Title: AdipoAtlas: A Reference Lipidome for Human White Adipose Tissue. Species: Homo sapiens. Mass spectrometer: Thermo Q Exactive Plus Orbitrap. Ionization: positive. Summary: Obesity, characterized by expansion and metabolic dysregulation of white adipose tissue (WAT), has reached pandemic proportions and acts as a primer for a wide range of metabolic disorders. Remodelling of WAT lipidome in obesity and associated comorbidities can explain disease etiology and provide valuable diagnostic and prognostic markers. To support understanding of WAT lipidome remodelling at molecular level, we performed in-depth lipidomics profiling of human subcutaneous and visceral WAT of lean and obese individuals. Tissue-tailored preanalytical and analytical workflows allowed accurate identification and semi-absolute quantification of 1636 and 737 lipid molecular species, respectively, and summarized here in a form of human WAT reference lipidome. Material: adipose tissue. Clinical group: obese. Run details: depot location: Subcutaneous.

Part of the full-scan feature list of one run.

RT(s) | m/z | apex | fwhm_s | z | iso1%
107 | 536.834 | 2.4e5 | 15 | - | -
107 | 340.260 | 1.4e6 | 27 | - | -
107 | 171.102 | 5.1e5 | 10 | - | -
107 | 829.576 | 3.7e5 | 10 | - | -
107 | 320.958 | 2.8e5 | 29 | - | -
107 | 585.374 | 2.5e5 | 15 | - | -
107 | 782.044 | 2.5e5 | 20 | - | -
108 | 570.385 | 9.4e5 | 13 | - | -
108 | 377.252 | 3.1e5 | 11 | - | -
108 | 555.398 | 2.3e5 | 12 | 2 | 78
108 | 157.086 | 1.9e6 | 9 | 1 | 10
108 | 185.117 | 3.6e5 | 8 | - | -
108 | 535.397 | 2.4e5 | 4 | - | -
108 | 706.386 | 2.4e5 | 23 | - | -
109 | 454.389 | 1.5e6 | 6 | 1 | 32
109 | 485.356 | 1.2e6 | 12 | 1 | 19
109 | 802.552 | 1.2e6 | 26 | 2 | 101
109 | 816.568 | 8.1e5 | 20 | 2 | 85
109 | 391.321 | 8.0e5 | 5 | 1 | 27
109 | 447.287 | 6.1e5 | 6 | 1 | 22
109 | 467.385 | 4.2e5 | 6 | 1 | 33
109 | 321.243 | 3.9e5 | 5 | - | -
109 | 335.258 | 3.7e5 | 5 | - | -
109 | 293.211 | 3.4e5 | 5 | - | -
109 | 851.589 | 3.1e5 | 15 | - | -
109 | 356.352 | 3.0e5 | 8 | - | -
109 | 333.207 | 2.7e5 | 13 | - | -
109 | 576.342 | 2.6e5 | 7 | - | -
109 | 753.010 | 2.4e5 | 13 | - | -
109 | 265.180 | 2.4e5 | 6 | - | -
109 | 491.290 | 2.3e5 | 25 | - | -
109 | 834.682 | 2.0e6 | 4 | 1 | 59
109 | 789.038 | 1.5e6 | 19 | - | -
109 | 165.091 | 5.7e5 | 8 | - | -
109 | 151.076 | 5.6e5 | 6 | - | -
109 | 839.638 | 4.7e5 | 4 | 1 | 56
109 | 426.358 | 3.8e5 | 5 | - | -
109 | 279.196 | 2.7e5 | 5 | - | -
109 | 179.107 | 2.7e5 | 4 | - | -
109 | 488.305 | 2.5e5 | 4 | - | -
109 | 201.002 | 2.5e5 | 13 | - | -
109 | 506.316 | 2.3e5 | 6 | - | -
110 | 176.023 | 1.3e6 | 31 | - | -
110 | 293.191 | 5.1e5 | 13 | - | -
110 | 391.231 | 5.0e5 | 9 | - | -
110 | 307.227 | 3.5e5 | 5 | - | -
110 | 177.091 | 3.4e5 | 6 | - | -
110 | 853.098 | 3.0e5 | 8 | - | -
110 | 179.978 | 2.6e5 | 45 | - | -
110 | 163.075 | 2.3e5 | 6 | - | -
110 | 217.050 | 8.6e5 | 35 | - | -
110 | 521.851 | 8.5e5 | 22 | - | -
110 | 709.617 | 5.2e5 | 13 | - | -
110 | 358.368 | 4.6e5 | 10 | - | -
110 | 422.775 | 2.5e5 | 8 | - | -
110 | 542.892 | 2.5e5 | 9 | - | -
111 | 214.084 | 3.6e5 | 8 | - | -
111 | 581.257 | 3.0e5 | 20 | - | -
111 | 788.537 | 1.6e6 | 20 | - | -
111 | 360.150 | 1.0e6 | 11 | 1 | 16
111 | 492.364 | 5.1e5 | 14 | 2 | 52
111 | 336.568 | 2.5e5 | 10 | - | -
111 | 167.093 | 2.4e5 | 4 | - | -
112 | 246.207 | 2.0e6 | 10 | 1 | 15
112 | 407.316 | 1.4e6 | 6 | 1 | 28
112 | 570.887 | 6.2e5 | 13 | - | -
112 | 185.117 | 4.3e5 | 3 | - | -
112 | 479.315 | 2.8e5 | 10 | - | -
112 | 214.095 | 3.0e5 | 7 | - | -
113 | 521.349 | 1.5e6 | 20 | 1 | 23
113 | 528.876 | 4.5e5 | 11 | 2 | 41
113 | 420.332 | 4.4e5 | 7 | - | -
113 | 556.370 | 2.4e6 | 16 | 2 | 66
113 | 478.312 | 1.7e6 | 11 | - | -
113 | 648.381 | 1.1e6 | 19 | - | -
113 | 497.236 | 8.9e5 | 10 | 1 | 21
113 | 490.286 | 8.6e5 | 60 | - | -
113 | 789.540 | 7.8e5 | 17 | - | -
113 | 482.266 | 5.8e5 | 12 | - | -
113 | 349.220 | 4.0e5 | 9 | - | -
113 | 535.866 | 3.9e5 | 15 | - | -
113 | 504.338 | 3.3e5 | 11 | - | -
114 | 205.039 | 2.9e5 | 36 | - | -
114 | 263.037 | 2.3e5 | 6 | - | -
114 | 185.117 | 5.2e5 | 3 | - | -
114 | 515.362 | 4.5e5 | 8 | - | -
114 | 214.085 | 2.8e5 | 6 | - | -
114 | 542.354 | 2.7e5 | 19 | - | -
115 | 459.280 | 4.5e5 | 12 | - | -
115 | 215.089 | 4.0e5 | 29 | - | -
115 | 188.128 | 3.9e5 | 5 | - | -
115 | 165.077 | 2.4e5 | 5 | - | -
115 | 163.098 | 1.5e6 | 5 | - | -
115 | 170.118 | 8.9e5 | 6 | - | -
115 | 192.125 | 7.9e5 | 3 | - | -
115 | 177.114 | 5.9e5 | 3 | - | -
115 | 535.364 | 5.3e5 | 6 | - | -
115 | 194.140 | 4.9e5 | 3 | - | -
115 | 152.118 | 4.5e5 | 4 | - | -
115 | 204.125 | 4.4e5 | 3 | - | -
115 | 175.098 | 3.3e5 | 5 | - | -
115 | 161.082 | 3.2e5 | 10 | - | -
115 | 169.109 | 3.0e5 | 6 | - | -
115 | 233.151 | 2.8e5 | 9 | - | -
115 | 249.117 | 2.6e5 | 12 | - | -
116 | 481.262 | 2.5e6 | 11 | - | -
116 | 528.375 | 9.3e5 | 12 | - | -
116 | 411.234 | 6.3e5 | 13 | - | -
116 | 825.569 | 4.9e5 | 11 | - | -
116 | 468.972 | 4.7e5 | 7 | 3 | 89
116 | 282.269 | 3.5e5 | 12 | - | -
116 | 852.091 | 3.1e5 | 21 | 2 | 133
116 | 790.042 | 3.1e5 | 21 | - | -
116 | 313.141 | 2.8e5 | 12 | - | -
116 | 167.093 | 2.7e5 | 5 | - | -
116 | 514.359 | 2.1e6 | 12 | 2 | 64
116 | 165.051 | 2.1e6 | 31 | 1 | 17
116 | 708.614 | 1.2e6 | 12 | - | -
116 | 549.416 | 1.2e6 | 9 | 2 | 66
116 | 524.362 | 1.1e6 | 10 | - | -
116 | 392.301 | 8.4e5 | 6 | 1 | 27
116 | 507.369 | 8.3e5 | 11 | 2 | 54
116 | 534.313 | 7.8e5 | 44 | - | -
116 | 330.337 | 6.7e5 | 6 | - | -
116 | 201.997 | 5.7e5 | 49 | - | -
116 | 171.102 | 5.6e5 | 6 | - | -
116 | 310.310 | 5.5e5 | 7 | - | -
116 | 185.117 | 5.0e5 | 5 | - | -
116 | 554.338 | 4.5e5 | 8 | - | -
116 | 352.231 | 4.5e5 | 4 | - | -
116 | 1108.772 | 3.8e5 | 7 | - | -
116 | 1134.788 | 3.1e5 | 19 | - | -
116 | 397.256 | 2.7e5 | 2 | - | -
116 | 607.363 | 2.6e5 | 18 | - | -
116 | 535.902 | 2.5e5 | 12 | - | -
116 | 412.254 | 2.4e5 | 5 | - | -
117 | 557.377 | 7.8e5 | 30 | - | -
117 | 296.295 | 6.7e5 | 7 | - | -
117 | 403.285 | 4.5e5 | 5 | - | -
117 | 839.585 | 4.5e5 | 10 | - | -
117 | 215.139 | 4.1e5 | 6 | - | -
117 | 185.059 | 3.9e5 | 20 | - | -
117 | 172.133 | 3.3e5 | 7 | - | -
117 | 875.111 | 2.8e5 | 11 | - | -
117 | 853.600 | 2.7e5 | 5 | - | -
117 | 812.055 | 2.5e5 | 10 | - | -
117 | 311.194 | 4.7e5 | 5 | - | -
117 | 214.085 | 3.9e5 | 5 | - | -
117 | 207.109 | 3.7e5 | 11 | - | -
117 | 232.120 | 3.5e5 | 11 | - | -
117 | 302.680 | 2.9e5 | 18 | - | -
117 | 236.149 | 2.6e5 | 7 | - | -
117 | 873.602 | 2.3e5 | 6 | - | -
118 | 158.027 | 2.7e6 | 3 | - | -
118 | 462.291 | 6.3e5 | 16 | - | -
118 | 214.161 | 4.2e5 | 10 | - | -
118 | 300.315 | 3.3e5 | 10 | - | -
118 | 180.087 | 3.0e5 | 9 | - | -
118 | 399.265 | 2.8e5 | 7 | - | -
118 | 554.839 | 2.7e5 | 9 | - | -
118 | 282.271 | 9.8e5 | 8 | - | -
118 | 525.365 | 3.2e5 | 8 | - | -
118 | 300.237 | 3.0e5 | 10 | - | -
118 | 159.102 | 2.7e5 | 7 | - | -
118 | 296.259 | 2.4e5 | 5 | - | -
119 | 216.086 | 2.2e6 | 10 | - | -
119 | 264.269 | 4.7e5 | 10 | - | -
119 | 301.283 | 4.4e5 | 4 | - | -
119 | 506.392 | 4.3e5 | 7 | - | -
119 | 418.226 | 3.8e5 | 9 | - | -
119 | 550.370 | 2.5e5 | 5 | - | -
120 | 252.269 | 1.4e6 | 8 | - | -
120 | 557.879 | 4.3e5 | 10 | - | -
120 | 470.296 | 3.4e5 | 6 | - | -
120 | 632.386 | 3.4e5 | 9 | - | -
120 | 214.085 | 3.3e5 | 8 | - | -
120 | 513.351 | 2.7e5 | 4 | - | -
120 | 441.275 | 2.5e5 | 8 | - | -
120 | 587.328 | 2.3e5 | 5 | - | -
120 | 158.973 | 2.1e6 | 8 | - | -
120 | 264.232 | 1.8e6 | 8 | 1 | 21
120 | 322.272 | 1.5e6 | 10 | 1 | 22
120 | 326.306 | 1.3e6 | 9 | - | -
120 | 416.231 | 1.1e6 | 9 | - | -
120 | 606.414 | 5.6e5 | 11 | 2 | 54
120 | 625.283 | 5.2e5 | 11 | - | -
120 | 384.223 | 3.6e5 | 5 | - | -
120 | 382.280 | 3.0e5 | 6 | - | -
120 | 576.323 | 3.0e5 | 16 | - | -
120 | 229.091 | 2.4e5 | 12 | - | -
120 | 417.228 | 2.3e5 | 7 | - | -
121 | 153.114 | 2.0e6 | 2 | - | -
121 | 151.098 | 1.6e6 | 4 | - | -
121 | 165.114 | 1.3e6 | 6 | - | -
121 | 192.124 | 8.8e5 | 3 | - | -
121 | 289.293 | 7.4e5 | 50 | - | -
121 | 167.129 | 7.0e5 | 3 | - | -
121 | 180.124 | 6.5e5 | 3 | - | -
121 | 176.093 | 6.1e5 | 4 | - | -
121 | 206.140 | 4.5e5 | 5 | - | -
121 | 204.124 | 3.7e5 | 3 | - | -
121 | 571.392 | 3.6e5 | 5 | 2 | 85
121 | 231.135 | 3.4e5 | 6 | - | -
121 | 217.120 | 3.3e5 | 9 | - | -
121 | 374.913 | 3.0e5 | 8 | - | -
121 | 169.145 | 2.6e5 | 9 | - | -
121 | 166.054 | 2.3e5 | 26 | - | -
121 | 235.119 | 1.5e6 | 16 | - | -
121 | 398.258 | 6.4e5 | 4 | - | -
121 | 211.206 | 6.3e5 | 6 | - | -
121 | 592.900 | 5.6e5 | 12 | - | -
121 | 303.297 | 5.3e5 | 6 | - | -
121 | 550.388 | 5.2e5 | 13 | - | -
121 | 283.276 | 5.2e5 | 9 | - | -
121 | 550.418 | 5.1e5 | 7 | - | -
121 | 403.238 | 4.1e5 | 8 | - | -
121 | 247.242 | 3.9e5 | 9 | - | -
121 | 421.225 | 3.7e5 | 9 | - | -
121 | 253.272 | 2.6e5 | 10 | - | -
121 | 213.078 | 2.5e5 | 23 | - | -
121 | 201.002 | 2.4e5 | 27 | - | -
122 | 300.281 | 2.7e6 | 7 | - | -
122 | 301.286 | 1.8e6 | 7 | - | -
122 | 543.362 | 1.8e6 | 38 | - | -
122 | 824.565 | 9.6e5 | 26 | 2 | 115
122 | 838.581 | 7.9e5 | 3 | 2 | 97
122 | 265.253 | 7.3e5 | 8 | - | -
122 | 280.264 | 5.3e5 | 9 | - | -
122 | 1024.679 | 5.0e5 | 8 | 1 | 72
122 | 646.525 | 4.1e5 | 6 | - | -
122 | 252.138 | 3.3e5 | 11 | - | -
122 | 693.410 | 3.2e5 | 17 | - | -
122 | 238.253 | 3.0e5 | 4 | - | -
122 | 817.571 | 2.8e5 | 7 | - | -
122 | 601.404 | 2.6e5 | 8 | - | -
122 | 539.268 | 2.5e5 | 12 | - | -
122 | 1109.775 | 2.4e5 | 6 | - | -
122 | 282.287 | 7.5e5 | 11 | - | -
122 | 365.273 | 4.8e5 | 7 | - | -
122 | 514.377 | 4.7e5 | 15 | 2 | 40
122 | 535.316 | 3.1e5 | 20 | - | -
122 | 308.256 | 3.0e5 | 6 | - | -
122 | 327.309 | 2.9e5 | 11 | - | -
122 | 430.376 | 2.5e5 | 6 | - | -
122 | 417.234 | 2.4e5 | 10 | - | -
122 | 305.158 | 2.3e5 | 5 | - | -
123 | 369.225 | 5.8e5 | 6 | - | -
123 | 227.201 | 5.3e5 | 7 | - | -
123 | 214.095 | 2.7e5 | 3 | - | -
123 | 645.411 | 2.6e5 | 4 | - | -
123 | 300.281 | 2.1e6 | 4 | - | -
123 | 171.102 | 1.2e6 | 5 | - | -
123 | 535.401 | 6.2e5 | 12 | - | -
123 | 347.243 | 5.4e5 | 6 | - | -
123 | 286.283 | 4.7e5 | 4 | - | -
123 | 300.310 | 3.5e5 | 5 | - | -
123 | 179.978 | 3.0e5 | 29 | - | -
124 | 284.259 | 7.7e5 | 9 | - | -
124 | 524.863 | 6.1e5 | 11 | - | -
124 | 355.722 | 3.3e5 | 16 | - | -
124 | 211.094 | 3.3e5 | 9 | - | -
124 | 205.048 | 2.7e5 | 21 | - | -
124 | 561.364 | 2.5e5 | 7 | - | -
124 | 564.404 | 2.5e5 | 7 | - | -
124 | 609.310 | 2.5e6 | 15 | 1 | 37
124 | 165.051 | 2.3e6 | 24 | - | -
124 | 364.269 | 2.0e6 | 7 | - | -
124 | 158.154 | 1.6e6 | 76 | 1 | 16
124 | 526.292 | 8.8e5 | 11 | - | -
124 | 287.271 | 3.2e5 | 6 | - | -
124 | 503.306 | 3.2e5 | 10 | - | -
124 | 774.521 | 3.1e5 | 4 | - | -
124 | 413.244 | 3.1e5 | 16 | - | -
124 | 198.076 | 3.0e5 | 6 | - | -
124 | 170.027 | 2.7e5 | 6 | - | -
124 | 571.895 | 2.7e5 | 7 | - | -
125 | 543.864 | 1.3e6 | 22 | 2 | 42
125 | 811.553 | 6.5e5 | 29 | - | -
125 | 211.110 | 5.7e5 | 9 | - | -
125 | 286.283 | 5.4e5 | 5 | - | -
125 | 346.707 | 3.9e5 | 15 | - | -
125 | 550.889 | 3.1e5 | 11 | - | -
125 | 230.102 | 2.7e5 | 6 | - | -
125 | 171.102 | 1.3e6 | 5 | - | -
125 | 413.349 | 1.2e6 | 11 | - | -
125 | 272.259 | 7.9e5 | 10 | - | -
125 | 273.117 | 7.3e5 | 14 | - | -
125 | 874.104 | 3.6e5 | 12 | 2 | 80
125 | 155.047 | 3.3e5 | 10 | - | -
125 | 163.969 | 3.1e5 | 13 | - | -
125 | 548.364 | 2.7e5 | 11 | - | -
125 | 285.262 | 2.4e5 | 5 | - | -
126 | 525.289 | 2.5e6 | 12 | - | -
126 | 522.339 | 1.9e6 | 11 | 1 | 17
126 | 810.550 | 1.7e6 | 36 | 2 | 68
126 | 301.286 | 6.4e5 | 4 | - | -
126 | 384.223 | 3.7e5 | 10 | - | -
126 | 861.598 | 3.1e5 | 20 | - | -
126 | 254.248 | 3.0e5 | 8 | - | -
126 | 1108.772 | 3.0e5 | 10 | - | -
126 | 670.463 | 2.7e5 | 11 | - | -
126 | 252.269 | 6.3e5 | 4 | - | -
127 | 191.103 | 2.4e6 | 5 | - | -
127 | 406.203 | 7.3e5 | 12 | - | -
127 | 160.974 | 3.6e5 | 18 | - | -
127 | 414.352 | 3.2e5 | 7 | - | -
127 | 399.333 | 2.5e5 | 10 | - | -
127 | 167.093 | 3.2e5 | 3 | - | -
127 | 313.672 | 2.4e5 | 8 | - | -
128 | 227.128 | 4.3e5 | 8 | - | -
129 | 227.125 | 6.9e5 | 8 | - | -
129 | 592.398 | 5.9e5 | 13 | - | -
130 | 272.186 | 1.9e6 | 11 | 1 | 15
130 | 288.281 | 3.9e5 | 4 | - | -
130 | 371.234 | 3.3e5 | 9 | - | -
130 | 271.130 | 2.9e5 | 8 | - | -
130 | 171.102 | 8.0e5 | 3 | - | -
131 | 541.263 | 8.3e5 | 12 | - | -
131 | 264.196 | 5.6e5 | 11 | 1 | 22
131 | 157.086 | 4.1e5 | 11 | - | -
131 | 536.372 | 1.5e6 | 9 | 2 | 57
131 | 158.154 | 1.4e6 | 103 | - | -
131 | 571.430 | 1.1e6 | 8 | 2 | 67
131 | 355.220 | 8.2e5 | 20 | - | -
131 | 419.775 | 5.9e5 | 7 | - | -
131 | 244.227 | 2.4e5 | 11 | - | -
132 | 199.097 | 3.1e5 | 7 | - | -
132 | 246.243 | 2.7e6 | 7 | 1 | 18
132 | 210.059 | 9.0e5 | 317 | - | -
132 | 280.186 | 4.3e5 | 6 | 3 | 70
132 | 593.406 | 3.6e5 | 21 | - | -
133 | 578.885 | 8.4e5 | 16 | - | -
133 | 692.407 | 7.4e5 | 19 | - | -
133 | 534.357 | 5.5e5 | 12 | 2 | 50
133 | 860.594 | 5.3e5 | 33 | 2 | 100
133 | 529.383 | 3.2e5 | 14 | 2 | 81
133 | 420.277 | 2.9e5 | 7 | 1 | 45
135 | 214.095 | 3.1e5 | 20 | - | -
136 | 578.383 | 1.7e6 | 15 | - | -
136 | 546.375 | 1.0e6 | 7 | 2 | 52
136 | 557.414 | 5.6e5 | 6 | 2 | 60
136 | 167.093 | 3.1e5 | 7 | - | -
136 | 304.264 | 1.2e6 | 12 | 1 | 21
137 | 168.113 | 2.9e5 | 14 | - | -
137 | 312.202 | 2.7e5 | 5 | - | -
139 | 372.452 | 2.9e5 | 4 | - | -
140 | 506.318 | 4.9e5 | 13 | - | -
140 | 455.260 | 4.8e5 | 9 | 1 | 22
140 | 514.323 | 3.8e5 | 4 | - | -
140 | 656.465 | 3.3e5 | 11 | - | -
140 | 692.476 | 2.5e5 | 6 | 2 | 68
141 | 235.129 | 2.6e6 | 13 | 1 | 10
141 | 464.359 | 7.9e5 | 6 | 1 | 25
141 | 296.165 | 4.4e5 | 11 | - | -
141 | 220.097 | 3.8e5 | 18 | - | -
141 | 628.427 | 3.6e5 | 17 | 2 | 68
141 | 318.147 | 2.4e5 | 11 | - | -
141 | 469.314 | 2.3e5 | 6 | - | -
141 | 561.389 | 2.4e5 | 19 | - | -
142 | 327.172 | 5.0e5 | 8 | - | -
143 | 316.181 | 7.5e5 | 8 | 2 | 34
143 | 335.154 | 4.9e5 | 13 | 2 | 34
143 | 720.460 | 2.7e5 | 17 | - | -
143 | 317.144 | 1.8e6 | 13 | - | -
143 | 560.328 | 1.2e6 | 8 | 1 | 32
143 | 407.316 | 5.9e5 | 5 | 1 | 23
143 | 572.401 | 3.5e5 | 6 | 2 | 58
143 | 536.390 | 3.0e5 | 7 | 2 | 47
144 | 335.685 | 1.2e6 | 9 | 2 | 29
144 | 614.411 | 4.2e5 | 10 | 2 | 81
144 | 293.143 | 4.8e5 | 5 | 2 | 41
144 | 570.398 | 2.3e5 | 15 | - | -
145 | 214.096 | 3.4e5 | 4 | - | -
145 | 653.336 | 2.2e6 | 10 | 1 | 31
145 | 585.289 | 9.7e5 | 6 | 1 | 27
145 | 669.310 | 4.7e5 | 9 | 1 | 45
145 | 615.921 | 4.0e5 | 16 | - | -
145 | 620.350 | 2.5e5 | 15 | - | -
145 | 638.404 | 2.4e5 | 31 | - | -
145 | 570.385 | 2.3e5 | 5 | - | -
146 | 436.327 | 2.0e6 | 5 | 1 | 28
146 | 278.186 | 2.0e6 | 5 | 2 | 37
146 | 593.443 | 1.5e6 | 5 | 2 | 67
146 | 832.563 | 1.3e6 | 29 | 2 | 96
146 | 558.386 | 1.3e6 | 4 | 2 | 54
146 | 578.339 | 8.9e5 | 35 | 1 | 32
146 | 846.579 | 8.0e5 | 27 | 2 | 116
146 | 441.283 | 6.7e5 | 5 | 1 | 21
146 | 869.595 | 4.3e5 | 9 | - | -
146 | 592.391 | 3.9e5 | 4 | 1 | 37
146 | 555.365 | 3.9e5 | 5 | - | -
146 | 393.246 | 3.0e5 | 6 | - | -
146 | 347.160 | 2.9e5 | 4 | - | -
146 | 593.908 | 2.9e5 | 23 | - | -
146 | 676.412 | 2.4e5 | 9 | - | -
146 | 400.236 | 2.3e5 | 6 | - | -
146 | 565.375 | 2.8e6 | 31 | 2 | 60
146 | 183.102 | 1.5e6 | 6 | 1 | 10
146 | 600.396 | 1.4e6 | 6 | 2 | 58
146 | 377.735 | 6.2e5 | 7 | - | -
